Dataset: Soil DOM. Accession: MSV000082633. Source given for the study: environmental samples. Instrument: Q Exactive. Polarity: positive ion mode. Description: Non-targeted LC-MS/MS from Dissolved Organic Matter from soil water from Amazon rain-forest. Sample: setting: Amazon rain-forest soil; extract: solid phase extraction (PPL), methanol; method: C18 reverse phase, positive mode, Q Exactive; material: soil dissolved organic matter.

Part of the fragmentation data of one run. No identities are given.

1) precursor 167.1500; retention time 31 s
Ion m/z,height
84.959,100
102.970,27
120.980,16
125.986,3
143.996,7
167.154,46

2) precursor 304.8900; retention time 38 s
Ion m/z,height
80.948,46
82.945,45
90.976,100
126.895,6
164.930,13
182.901,4

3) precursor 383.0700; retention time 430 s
Ion m/z,height
288.124,4
289.132,73
303.147,13
383.074,100

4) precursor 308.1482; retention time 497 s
Ion m/z,height
116.052,43
137.041,2
172.115,33
204.086,2
308.148,100

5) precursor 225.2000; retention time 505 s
Ion m/z,height
83.085,15
100.112,100
143.117,21

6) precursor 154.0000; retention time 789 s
Ion m/z,height
81.014,4
89.002,44
89.962,6
90.000,70
92.005,8
95.060,5
98.007,8
99.006,29
101.011,100
109.076,8
110.016,23
111.968,4
112.018,19
112.087,3
112.966,25
112.978,13
113.016,25
117.959,18
118.960,4
119.957,29
130.966,7
130.977,13
130.988,27
135.970,8
137.968,14
140.975,5
142.972,5
148.976,14
